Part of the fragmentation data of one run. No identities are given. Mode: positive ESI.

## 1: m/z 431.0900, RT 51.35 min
341.172[16]  342.177[15]  343.152[100]  343.959[5]  361.165[3]

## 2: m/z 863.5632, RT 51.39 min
205.224[5]  263.176[7]  290.345[11]  302.316[6]  305.340[11]  365.693[6]  433.685[6]  470.543[6]  505.587[6]  586.430[6]  589.669[9]  601.764[7]  603.820[100]  604.913[10]  605.665[6]  607.632[12]  645.145[5]  680.500[18]  709.422[8]  718.822[11]  730.914[6]  731.886[40]  732.883[66]  746.975[11]  761.971[10]  778.900[8]  788.169[10]  788.890[5]  803.844[23]  805.131[5]  806.080[16]  806.908[8]  828.164[5]  828.986[11]  831.843[12]  845.905[52]

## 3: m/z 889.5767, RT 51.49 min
287.253[4]  310.319[3]  317.242[3]  568.510[2]  581.529[9]  603.868[10]  607.521[10]  627.891[6]  628.855[5]  629.757[93]  630.705[2]  704.046[2]  704.915[9]  705.736[4]  706.807[14]  744.934[9]  756.873[15]  757.771[34]  758.790[100]  759.650[4]  814.087[3]  829.799[2]  830.866[7]  853.842[5]  857.739[4]  865.624[2]  871.039[6]  871.932[33]  874.888[4]

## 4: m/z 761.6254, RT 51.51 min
184.172[100]  185.174[12]  281.288[4]  285.233[6]  430.399[2]  479.656[3]  496.490[2]  505.420[10]  506.413[12]  518.924[5]  522.551[5]  523.592[5]  530.857[4]  546.858[2]  575.801[6]  576.728[98]  577.996[2]  619.689[8]  620.756[19]  640.978[2]  702.629[6]  703.865[13]  717.784[13]  727.894[3]  743.900[12]  745.328[5]

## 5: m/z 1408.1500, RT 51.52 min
685.824[3]  686.841[3]  703.838[87]  704.802[100]  705.778[26]  717.817[4]  718.816[4]  886.903[52]  887.889[77]  888.877[24]

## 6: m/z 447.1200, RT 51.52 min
149.044[33]  167.055[12]  225.041[10]  326.984[9]  341.008[7]  342.012[8]  343.015[31]  344.992[8]  359.028[10]  360.030[11]  361.025[100]  366.288[5]  377.321[5]  384.820[5]  404.333[5]  420.468[5]

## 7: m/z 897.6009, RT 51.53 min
318.248[6]  340.257[10]  413.453[14]  431.236[12]  502.682[8]  521.602[14]  571.685[13]  601.566[5]  602.682[9]  612.590[6]  630.845[13]  637.805[9]  661.663[15]  703.884[72]  714.791[12]  716.541[5]  728.631[8]  730.797[11]  732.728[10]  751.664[6]  756.853[100]  757.589[13]  762.926[11]  767.928[11]  780.882[80]  795.862[8]  838.089[22]  840.069[7]  857.940[7]  862.511[8]  863.184[8]  863.850[8]  879.146[11]  879.968[26]  880.820[10]  888.265[7]

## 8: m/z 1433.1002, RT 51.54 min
685.848[2]  703.821[56]  717.804[3]  730.778[74]  731.654[2]  744.810[9]  913.896[100]

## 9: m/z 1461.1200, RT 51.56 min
703.774[44]  704.774[41]  705.774[11]  718.827[2]  730.744[6]  756.795[58]  757.759[66]  758.760[20]  770.787[6]  771.801[7]  860.986[2]  939.817[62]  940.857[100]  941.867[31]

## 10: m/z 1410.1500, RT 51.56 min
125.000[6]  184.073[100]  185.077[23]  186.078[12]

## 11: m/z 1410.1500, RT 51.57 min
686.895[2]  687.818[3]  703.779[41]  704.813[93]  705.809[100]  706.791[50]  707.778[6]  717.855[2]  718.823[4]  719.837[5]  720.876[2]  886.911[15]  887.928[49]  888.884[81]  889.887[56]  890.898[11]  1391.510[2]

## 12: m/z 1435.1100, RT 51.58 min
703.824[47]  704.804[54]  705.793[15]  717.899[3]  718.867[3]  730.748[60]  731.769[70]  732.780[24]  744.814[6]  745.809[7]  746.750[2]  913.840[65]  914.879[100]  915.867[36]

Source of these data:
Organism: Homo sapiens
Instrument: LTQ Orbitrap Velos
Study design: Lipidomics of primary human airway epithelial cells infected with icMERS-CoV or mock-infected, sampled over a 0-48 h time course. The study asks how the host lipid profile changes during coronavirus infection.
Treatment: mock infection
Method: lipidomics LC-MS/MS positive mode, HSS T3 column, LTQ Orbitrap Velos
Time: 12 h
Material: primary human airway epithelial cells
Title: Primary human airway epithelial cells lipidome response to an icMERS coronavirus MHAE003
